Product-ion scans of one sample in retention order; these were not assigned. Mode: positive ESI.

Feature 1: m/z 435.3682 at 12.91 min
Strong (above 40% of base peak)	433.3508 / 435.3647
Weak (below 10%)	95.0869 / 109.1009 / 111.1174 / 123.1174 / 134.1080 / 135.1154 / 137.1319 / 149.1229 / 151.1493 / 161.0388 / 163.0536 / 163.1500 / 165.1677 / 190.0805 / 191.0913 / 191.1817 / 205.1924 / 217.1976 / 229.2059 / 257.1877 / 261.2666 / 327.3170 / 415.3348 / 432.3349

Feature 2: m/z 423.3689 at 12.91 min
Strong (above 40% of base peak)	421.3499 / 423.3669
Medium (10-40%)	109.1046 / 123.1145 / 133.1024 / 371.3640 / 421.2051
Weak (below 10%)	95.0850 / 115.9022 / 135.1161 / 147.1098 / 149.1308 / 175.1414 / 235.2429 / 363.2892

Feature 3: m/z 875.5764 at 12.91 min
Strong (above 40% of base peak)	875.5724
Medium (10-40%)	146.1171 / 432.2270 / 435.3747 / 447.3660 / 449.3917 / 507.2750 / 508.3669 / 537.2167 / 649.3753 / 729.4488 / 746.4798 / 747.4664 / 748.4309 / 748.4681 / 749.4478 / 787.4920 / 857.5822 / 871.5758 / 873.5850
Weak (below 10%)	426.3972 / 437.3740 / 464.4066 / 471.3610 / 475.3983 / 508.2785 / 692.4338 / 871.6421

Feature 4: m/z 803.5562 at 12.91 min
Strong (above 40% of base peak)	803.5520
Medium (10-40%)	146.1190 / 525.2800 / 801.5754
Weak (below 10%)	111.1159 / 122.1022 / 189.0933 / 190.1617 / 217.1085 / 243.1972 / 269.1039 / 327.0005 / 345.4069 / 351.2724 / 376.1683 / 385.3428 / 409.3456 / 421.3528 / 510.2513 / 517.2842 / 522.3970 / 526.2795 / 567.2692 / 581.3214 / 665.4861 / 759.5153 / 774.4552 / 801.5182

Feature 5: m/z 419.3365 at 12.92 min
Strong (above 40% of base peak)	419.3319
Medium (10-40%)	109.1046 / 135.1140 / 417.3228
Weak (below 10%)	91.0562 / 203.1861 / 371.3748 / 417.4032

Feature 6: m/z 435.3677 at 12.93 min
Strong (above 40% of base peak)	433.3501 / 435.3647
Weak (below 10%)	124.1197 / 135.1199 / 149.1384 / 163.1467 / 175.1496 / 187.1493 / 189.1614 / 191.0920 / 432.3539 / 432.4189 / 433.2197 / 433.7894

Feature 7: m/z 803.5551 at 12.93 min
Strong (above 40% of base peak)	803.5460
Weak (below 10%)	118.1207 / 121.1040 / 122.0971 / 146.1222 / 289.1356 / 389.1948 / 397.3447 / 437.2448 / 465.3073 / 507.2736 / 510.2658 / 524.2766 / 525.2927 / 563.3073 / 581.3095 / 618.9355 / 652.7938 / 759.5275 / 760.5110 / 775.5374 / 783.6678 / 799.5333 / 800.0463 / 800.5720 / 800.6339 / 801.5601 / 801.7488

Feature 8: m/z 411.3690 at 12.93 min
Strong (above 40% of base peak)	409.3508 / 411.3651
Weak (below 10%)	123.1202 / 152.1479 / 163.1454 / 231.1712 / 360.3790 / 408.3411 / 409.2498

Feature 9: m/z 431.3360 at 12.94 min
Strong (above 40% of base peak)	431.3344
Medium (10-40%)	70.0528 / 137.0392 / 163.0572 / 172.1268 / 177.0732 / 191.0909 / 275.2699 / 382.4225 / 400.3708 / 428.3933 / 429.3206

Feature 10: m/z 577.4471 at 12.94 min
Strong (above 40% of base peak)	146.1179 / 577.4415
Medium (10-40%)	108.0815 / 122.0957 / 176.1078 / 185.1319 / 295.1871 / 481.4477 / 535.3984 / 537.3973 / 539.4266 / 574.4942 / 574.5275 / 575.3754 / 575.4337 / 575.4679 / 575.5247
Weak (below 10%)	46.9414 / 175.1030 / 265.1354 / 296.3297 / 322.1661 / 377.1476 / 477.4239 / 531.4345 / 574.4205 / 574.5090 / 575.5794

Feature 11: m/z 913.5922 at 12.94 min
Strong (above 40% of base peak)	621.2720
Medium (10-40%)	415.2157 / 423.3583 / 477.3246 / 521.2863 / 579.2576 / 589.2452 / 607.2700 / 609.3453 / 620.2492 / 622.2742 / 623.2497 / 638.2706 / 639.2874 / 640.2811 / 881.5592 / 911.6412 / 913.5823
Weak (below 10%)	341.2159 / 477.2600 / 485.3963 / 536.3182 / 545.2609 / 551.2305 / 561.2659 / 590.2469 / 606.2336 / 641.2964

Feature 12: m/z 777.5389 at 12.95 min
Strong (above 40% of base peak)	777.5315
Weak (below 10%)	146.1184 / 162.1286 / 467.3409 / 477.3244 / 493.2589 / 495.2790 / 549.2924 / 550.2903 / 551.2903 / 563.2914 / 567.3007 / 581.3195 / 582.3152 / 589.3361 / 645.3974 / 663.4100 / 727.6456 / 733.5035 / 734.5118 / 735.5272 / 749.5351 / 773.5892 / 774.5870 / 774.6732 / 774.6924 / 775.5260 / 775.7128

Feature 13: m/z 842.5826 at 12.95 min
Strong (above 40% of base peak)	842.5721
Medium (10-40%)	346.1619
Weak (below 10%)	254.1575 / 256.1418 / 282.1524 / 284.1621 / 300.1598 / 301.1596 / 318.1666 / 328.1509 / 347.1695 / 364.1751 / 411.3584 / 425.3761 / 435.3578 / 450.3819 / 559.3132 / 610.4161 / 670.4279 / 671.4311 / 722.5338 / 730.4550 / 731.4490 / 782.5491 / 783.5670 / 784.5441 / 839.6132 / 840.6120

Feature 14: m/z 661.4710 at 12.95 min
Strong (above 40% of base peak)	661.4645
Medium (10-40%)	549.3380
Weak (below 10%)	136.1129 / 146.1188 / 151.0777 / 172.1107 / 179.0712 / 197.0821 / 207.0618 / 217.1052 / 225.0731 / 308.1565 / 312.3055 / 325.0907 / 361.2167 / 377.1938 / 437.2110 / 438.2121 / 478.3251 / 489.3145 / 550.3417 / 602.4388 / 619.4949 / 657.5240 / 658.5063 / 659.4753 / 659.5387 / 659.6268

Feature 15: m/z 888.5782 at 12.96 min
Strong (above 40% of base peak)	591.2592 / 609.2712 / 885.5621 / 888.5724
Medium (10-40%)	447.3648 / 473.3829 / 531.2381 / 532.2426 / 549.2465 / 559.2314 / 560.2410 / 592.2626 / 593.2681 / 608.2640 / 610.2731 / 869.5488 / 870.5538 / 884.5765 / 886.5739
Weak (below 10%)	146.1199 / 445.3546 / 503.2374 / 536.2396 / 595.3279 / 611.2618 / 613.2986 / 866.5634 / 886.7311

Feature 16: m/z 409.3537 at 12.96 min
Strong (above 40% of base peak)	407.3289 / 409.3502
Medium (10-40%)	109.1013 / 157.1484 / 164.1506 / 165.1714 / 359.3661 / 407.1918

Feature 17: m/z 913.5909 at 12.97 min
Strong (above 40% of base peak)	621.2682 / 639.2797 / 913.5813
Medium (10-40%)	415.2218 / 477.3192 / 489.4155 / 521.2905 / 563.2571 / 564.3349 / 566.2575 / 579.2612 / 589.2451 / 591.2539 / 605.3578 / 607.2450 / 608.3303 / 609.3417 / 610.3427 / 622.2715 / 623.2563 / 624.2476 / 638.2720 / 640.2821 / 743.4421 / 826.5306 / 881.5605 / 899.5634 / 911.6273

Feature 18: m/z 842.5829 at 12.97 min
Strong (above 40% of base peak)	346.1658 / 842.5754
Medium (10-40%)	300.1604 / 318.1726 / 782.5536
Weak (below 10%)	254.1545 / 255.1383 / 272.1645 / 273.1530 / 282.1488 / 301.1654 / 319.1725 / 328.1579 / 329.1536 / 347.1693 / 364.1774 / 365.1750 / 423.3659 / 435.3678 / 558.3029 / 610.4050 / 670.4311 / 671.4376 / 722.5302 / 723.5289 / 730.4549 / 783.5620 / 784.5764

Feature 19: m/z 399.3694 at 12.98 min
Strong (above 40% of base peak)	399.3651
Medium (10-40%)	397.3474
Weak (below 10%)	355.3036

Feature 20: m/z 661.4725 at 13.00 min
Strong (above 40% of base peak)	661.4671
Medium (10-40%)	225.0770 / 489.3202 / 549.3410
Weak (below 10%)	133.0647 / 146.1179 / 161.0596 / 179.0701 / 180.0734 / 189.0555 / 197.0807 / 207.0657 / 208.0676 / 226.0789 / 243.0869 / 377.1934 / 378.1965 / 434.2525 / 437.2159 / 438.2169 / 490.3218 / 546.3812 / 550.3431 / 551.3462 / 601.4448 / 602.4515 / 658.5026 / 659.5076

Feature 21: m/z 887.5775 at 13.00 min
Strong (above 40% of base peak)	591.2618 / 887.5700
Medium (10-40%)	531.2420 / 532.2424 / 549.2526 / 559.2353 / 592.2651 / 608.2647 / 609.2698 / 610.2748
Weak (below 10%)	459.2097 / 503.2429 / 515.2377 / 521.2423 / 548.2402 / 550.2519 / 560.2368 / 590.2529 / 593.2654 / 595.3242 / 596.3302 / 611.2751 / 866.5673 / 869.5575 / 870.5698 / 883.5773 / 884.5783 / 885.5704

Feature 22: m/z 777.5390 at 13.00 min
Strong (above 40% of base peak)	777.5331
Weak (below 10%)	104.1060 / 105.0701 / 139.1495 / 146.1160 / 172.1111 / 227.1974 / 255.2296 / 341.2156 / 377.2827 / 495.2744 / 496.2770 / 519.3267 / 525.3812 / 563.2872 / 581.3184 / 611.2849 / 733.5099 / 734.5066 / 735.5113 / 749.5378 / 750.5447 / 759.5275 / 761.5623 / 773.5950 / 774.5961 / 775.5341 / 775.6740

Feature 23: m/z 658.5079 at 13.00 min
Strong (above 40% of base peak)	225.0768 / 658.5012
Medium (10-40%)	161.0608 / 179.0700 / 189.0546 / 207.0648 / 226.0829 / 377.1927 / 437.2145 / 489.3190 / 549.3416 / 550.3408 / 601.4454 / 656.4874
Weak (below 10%)	146.1168 / 151.0740 / 197.0821 / 208.0685 / 265.0667 / 355.2104 / 432.2409 / 438.2184 / 467.3358 / 488.3106 / 490.3187 / 544.3634 / 546.3784 / 602.4484

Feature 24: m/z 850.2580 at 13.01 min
Strong (above 40% of base peak)	355.0698 / 371.1040
Medium (10-40%)	223.0640 / 225.0616 / 281.0540 / 285.0069 / 299.0628 / 341.0146 / 356.0732 / 357.0706 / 359.0320 / 372.1044 / 411.3682 / 413.3799 / 415.0314 / 429.0918 / 431.0825 / 445.1195 / 446.1158 / 815.2210 / 847.5565 / 848.5742
Weak (below 10%)	146.1204 / 217.1050 / 297.0832 / 373.1061 / 846.6079 / 847.7332

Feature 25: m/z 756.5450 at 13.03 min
Strong (above 40% of base peak)	756.5374
Medium (10-40%)	256.1320 / 320.1512
Weak (below 10%)	118.1226 / 122.0947 / 228.1461 / 246.1456 / 255.2038 / 274.1455 / 275.1457 / 276.1604 / 292.1556 / 293.1606 / 302.1365 / 314.8690 / 317.1737 / 321.1522 / 472.2674 / 473.2644 / 584.3940 / 585.3943 / 644.4095 / 696.5158 / 697.5121 / 753.5480 / 753.6561 / 754.5715 / 754.6323

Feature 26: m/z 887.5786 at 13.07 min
Strong (above 40% of base peak)	591.2631 / 592.2658 / 609.2722 / 887.5725
Medium (10-40%)	531.2421 / 549.2502 / 559.2355 / 608.2640 / 610.2752
Weak (below 10%)	459.2201 / 515.2461 / 532.2437 / 533.2481 / 536.2432 / 548.2433 / 550.2530 / 560.2390 / 590.2557 / 593.2670 / 611.2771 / 869.5615 / 870.5643

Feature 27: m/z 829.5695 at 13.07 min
Strong (above 40% of base peak)	829.5655
Weak (below 10%)	345.2204 / 388.2462 / 389.0469 / 389.2487 / 411.3644 / 413.3875 / 421.3450 / 423.3621 / 433.3521 / 477.3109 / 536.2704 / 543.3864 / 555.2637 / 564.3087 / 581.3101 / 626.3385 / 719.4642 / 720.4952 / 787.5179 / 814.3880 / 815.5427 / 825.5409 / 825.6086 / 826.5464 / 826.6002 / 827.5624 / 827.6164

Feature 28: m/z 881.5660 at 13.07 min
Strong (above 40% of base peak)	591.2617 / 609.2708
Medium (10-40%)	531.2395 / 549.2497 / 559.2350 / 608.2634 / 881.5577
Weak (below 10%)	146.1168 / 447.3626 / 450.3805 / 459.2237 / 476.2708 / 485.2319 / 503.2444 / 513.2211 / 515.2480 / 536.2451 / 548.2420 / 576.2532 / 577.2422 / 590.2538 / 592.2625 / 594.3165 / 595.3267 / 596.3303 / 610.2771 / 869.5554 / 879.5760

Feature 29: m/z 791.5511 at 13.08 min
Strong (above 40% of base peak)	791.5453
Medium (10-40%)	747.5291
Weak (below 10%)	138.0538 / 146.1195 / 147.1269 / 329.1067 / 748.5185 / 773.5360 / 774.5358 / 775.5931 / 787.5980 / 788.5798 / 789.5394 / 789.5999 / 790.0010

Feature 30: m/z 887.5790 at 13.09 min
Strong (above 40% of base peak)	591.2618 / 592.2646 / 609.2709 / 887.5694
Medium (10-40%)	531.2395 / 532.2416 / 549.2502 / 559.2346 / 608.2642 / 610.2740
Weak (below 10%)	503.2420 / 515.2433 / 536.2416 / 548.2411 / 550.2530 / 560.2346 / 590.2526 / 593.2652 / 611.2758 / 869.5577 / 870.5633

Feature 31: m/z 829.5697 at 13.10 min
Strong (above 40% of base peak)	829.5619
Weak (below 10%)	128.1049 / 160.1191 / 311.3047 / 388.2487 / 399.3575 / 411.3690 / 414.3798 / 415.3950 / 433.3497 / 434.3550 / 470.4415 / 534.2549 / 535.2697 / 552.2886 / 581.2993 / 624.3307 / 625.3383 / 626.3397 / 719.4751 / 785.5223 / 801.5544 / 803.5728 / 825.5911 / 826.5485 / 826.6096 / 826.7749 / 827.6221

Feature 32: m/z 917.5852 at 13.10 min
Strong (above 40% of base peak)	621.2661 / 622.2687 / 639.2773 / 917.5754
Medium (10-40%)	579.2663 / 589.2464 / 638.2764 / 640.2752 / 649.2996 / 914.5948 / 915.5636
Weak (below 10%)	146.1175 / 477.2339 / 513.3986 / 521.2508 / 547.2708 / 551.2341 / 552.2879 / 578.2570 / 580.2555 / 591.2523 / 606.2400 / 624.2474 / 625.2786 / 643.2712 / 913.5868 / 914.7944 / 915.1678

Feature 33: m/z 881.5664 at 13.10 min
Strong (above 40% of base peak)	591.2598 / 609.2696
Medium (10-40%)	531.2379 / 549.2477 / 559.2337 / 608.2620 / 869.5534 / 881.5552
Weak (below 10%)	146.1187 / 459.2242 / 485.2259 / 503.2417 / 515.2430 / 521.2542 / 536.2395 / 548.2382 / 558.2234 / 560.2335 / 590.2518 / 594.3224 / 595.3264 / 596.3352

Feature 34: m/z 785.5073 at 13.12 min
Strong (above 40% of base peak)	581.3131 / 785.4984
Medium (10-40%)	537.2832 / 563.2997 / 580.3055 / 582.3172
Weak (below 10%)	84.0479 / 122.0974 / 144.1031 / 146.1205 / 304.2352 / 493.2623 / 507.2836 / 535.3452 / 536.2749 / 536.3227 / 538.2891 / 539.2924 / 553.3054 / 563.1595 / 564.3036 / 565.3129 / 583.3219 / 741.4745 / 767.4869 / 782.7084 / 783.5795

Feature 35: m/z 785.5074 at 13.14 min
Strong (above 40% of base peak)	581.3134 / 785.5042
Medium (10-40%)	563.3030 / 580.3067 / 582.3137
Weak (below 10%)	146.1204 / 493.2646 / 494.2657 / 507.2793 / 535.3043 / 537.2877 / 538.2930 / 564.3068 / 565.2966 / 583.3198 / 584.3434 / 767.4920 / 768.5048 / 783.6090

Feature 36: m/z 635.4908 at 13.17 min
Strong (above 40% of base peak)	635.4876
Medium (10-40%)	146.1190 / 353.2311 / 632.6159 / 633.4624 / 633.5946
Weak (below 10%)	311.2810 / 517.4619 / 615.4539 / 618.5904 / 632.4489 / 633.4142

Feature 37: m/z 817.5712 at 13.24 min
Strong (above 40% of base peak)	817.5649
Weak (below 10%)	146.1145 / 150.1263 / 257.1367 / 301.9090 / 537.2455 / 563.3116 / 591.2954 / 611.3324 / 746.4760 / 773.5425 / 774.5447 / 775.5568 / 799.5566 / 800.5629 / 813.5839 / 814.5222 / 814.6178 / 814.6953 / 815.5899 / 815.6497

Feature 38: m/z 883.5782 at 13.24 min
Strong (above 40% of base peak)	591.2632
Medium (10-40%)	531.2423 / 549.2516 / 559.2368 / 592.2657 / 608.2656 / 609.2724
Weak (below 10%)	477.2334 / 503.2483 / 515.2458 / 532.2432 / 536.2415 / 548.2420 / 550.2551 / 560.2399 / 590.2546 / 593.2656 / 610.2769 / 869.5609 / 870.5640

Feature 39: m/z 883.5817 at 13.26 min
Strong (above 40% of base peak)	591.2640 / 609.2733
Medium (10-40%)	531.2418 / 549.2515 / 559.2369 / 592.2650 / 608.2657 / 610.2760
Weak (below 10%)	503.2461 / 515.2441 / 532.2443 / 536.2427 / 548.2435 / 550.2530 / 560.2381 / 590.2544 / 593.2650 / 595.3261 / 869.5588 / 870.5632

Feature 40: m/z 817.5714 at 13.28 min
Strong (above 40% of base peak)	817.5655
Medium (10-40%)	773.5380 / 799.5521
Weak (below 10%)	146.1242 / 225.1496 / 250.1086 / 259.1354 / 283.2695 / 399.1621 / 432.2268 / 436.2594 / 489.2715 / 507.2755 / 550.3257 / 563.4749 / 595.3295 / 596.3420 / 597.4104 / 739.7174 / 772.5488 / 774.5397 / 775.5437 / 789.5683 / 800.5541 / 801.5593 / 814.5394 / 814.5963 / 815.5529

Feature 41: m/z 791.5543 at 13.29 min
Strong (above 40% of base peak)	791.5478
Medium (10-40%)	789.5306
Weak (below 10%)	136.1142 / 146.1183 / 211.1256 / 333.1613 / 335.2362 / 365.2393 / 521.2910 / 531.2946 / 535.2640 / 566.2696 / 747.5249 / 748.5220 / 749.3621 / 749.5226 / 763.5382 / 764.5756 / 773.5331 / 774.5400 / 775.5452 / 775.6899 / 776.5494 / 788.6289 / 789.6170

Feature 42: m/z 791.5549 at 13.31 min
Strong (above 40% of base peak)	791.5508
Medium (10-40%)	773.5351 / 789.5349
Weak (below 10%)	108.0866 / 146.1187 / 225.1361 / 283.1325 / 434.2401 / 507.2864 / 534.4133 / 535.2705 / 536.2739 / 540.5040 / 551.3061 / 555.1432 / 565.2781 / 577.3231 / 578.3168 / 595.3293 / 745.5506 / 747.5229 / 748.5240 / 749.5276 / 774.5458 / 775.5447 / 787.5461 / 788.5319 / 788.6146

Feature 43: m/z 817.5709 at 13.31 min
Strong (above 40% of base peak)	817.5681
Weak (below 10%)	122.0950 / 146.1192 / 175.1251 / 215.0775 / 266.1768 / 283.2681 / 365.7422 / 425.3734 / 507.2721 / 509.2658 / 521.3070 / 535.2803 / 537.2411 / 577.3189 / 773.5389 / 774.5426 / 775.5312 / 799.5579 / 800.5595 / 801.5648 / 802.5646 / 813.5235 / 814.5487 / 814.6244 / 814.6828 / 815.5471 / 815.6621

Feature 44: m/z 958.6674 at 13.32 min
Strong (above 40% of base peak)	958.6630
Medium (10-40%)	257.1133 / 275.1283 / 331.1160 / 349.1346 / 407.1938 / 786.5132 / 898.6461 / 902.6346
Weak (below 10%)	69.0628 / 144.0869 / 256.0955 / 350.0688 / 367.1373 / 368.1470 / 370.1521 / 423.1981 / 475.4103 / 535.3210 / 557.4840 / 581.2963 / 685.2967 / 789.4821 / 899.6550 / 901.6155 / 955.6182 / 955.6684 / 956.6406

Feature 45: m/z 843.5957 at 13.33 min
Strong (above 40% of base peak)	843.5837
Medium (10-40%)	291.1992 / 432.2281 / 447.3730 / 825.5665 / 826.5656 / 841.6843
Weak (below 10%)	109.1017 / 148.9538 / 293.2131 / 378.2567 / 423.3682 / 437.3721 / 449.3755 / 486.2050 / 487.4029 / 551.9641 / 567.3116 / 593.2540 / 613.3569 / 639.3723 / 761.5999 / 783.5887 / 799.5587 / 800.5834 / 827.5453 / 841.5464 / 841.6181

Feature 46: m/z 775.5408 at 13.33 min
Strong (above 40% of base peak)	775.5362
Medium (10-40%)	225.1405 / 267.0807 / 663.4069 / 666.3952 / 719.4438 / 773.5571
Weak (below 10%)	122.0953 / 146.1175 / 239.0936 / 249.1407 / 291.0877 / 327.1972 / 377.2382 / 493.4411 / 504.4515 / 717.5518 / 721.5074 / 755.7145 / 765.3074 / 771.5720 / 772.4581 / 772.5726 / 772.6418 / 773.4299 / 773.6219

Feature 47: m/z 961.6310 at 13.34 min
Strong (above 40% of base peak)	958.6584 / 959.6650 / 961.6243
Medium (10-40%)	285.1082 / 303.1213 / 342.1677 / 349.1291 / 360.1766 / 367.1454 / 423.1986 / 523.4069 / 898.6339 / 958.5760
Weak (below 10%)	193.9906 / 257.1193 / 277.2094 / 321.1342 / 327.1217 / 331.1151 / 424.1953 / 456.3111 / 539.4374 / 546.4969 / 560.2410 / 681.2969 / 846.4995 / 902.6157 / 903.6097

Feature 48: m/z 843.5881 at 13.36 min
Strong (above 40% of base peak)	799.5511 / 800.5516 / 825.5634 / 826.5631 / 841.6808
Medium (10-40%)	279.0820 / 305.1475 / 411.3619 / 421.3409 / 435.3588 / 447.3611 / 449.3840 / 553.2788 / 577.3127 / 595.3143 / 601.4128 / 671.4711 / 673.4510 / 783.5865 / 784.5731 / 797.5670 / 805.5242 / 816.5756 / 825.6626 / 827.5731 / 839.6057 / 840.5695 / 841.4856

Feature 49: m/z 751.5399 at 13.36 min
Strong (above 40% of base peak)	751.5298
Medium (10-40%)	749.5053
Weak (below 10%)	128.1111 / 133.1020 / 136.1101 / 146.1138 / 147.1199 / 171.1692 / 237.2354 / 281.1985 / 285.2467 / 286.2434 / 311.2565 / 321.2095 / 382.1464 / 469.3614 / 495.2925 / 496.3449 / 497.3095 / 498.3160 / 607.4963 / 614.3330 / 709.3732 / 734.5305 / 747.4850 / 747.6693 / 748.5154 / 748.5769

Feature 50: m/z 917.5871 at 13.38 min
Strong (above 40% of base peak)	551.2625 / 552.2684
Medium (10-40%)	553.2729 / 579.2518 / 607.2504 / 639.2775 / 640.2816
Weak (below 10%)	311.2914 / 479.2356 / 480.2507 / 503.2414 / 548.2258 / 550.2521 / 554.2725 / 563.2242 / 578.2504 / 580.2598 / 590.2466 / 608.2518 / 621.2695 / 622.2837 / 638.2619 / 641.2877 / 830.5626 / 831.5704 / 832.5738 / 886.5360 / 915.5527

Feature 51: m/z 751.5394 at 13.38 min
Strong (above 40% of base peak)	751.5283
Medium (10-40%)	497.3064
Weak (below 10%)	121.0766 / 146.1176 / 147.1199 / 162.1255 / 164.1169 / 311.2669 / 415.2881 / 437.3434 / 469.2787 / 495.2859 / 496.2864 / 498.3067 / 709.3756 / 748.5278 / 748.6543 / 748.7011 / 748.8582 / 749.4973 / 749.5568

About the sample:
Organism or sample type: Cyanobacteria
Acquired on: maXis
Preparation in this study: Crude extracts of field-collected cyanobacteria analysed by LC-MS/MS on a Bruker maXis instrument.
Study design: A crude extract library of field-collected marine cyanobacteria from Panama and the Red Sea, profiled by LC-MS/MS for natural product discovery. Each run is a different field collection, with no designed comparison between groups.
Sample: method: maXis LC-MS/MS; material: field-collected marine cyanobacteria crude extract
Project: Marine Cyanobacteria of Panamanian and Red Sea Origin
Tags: cyanobacteria
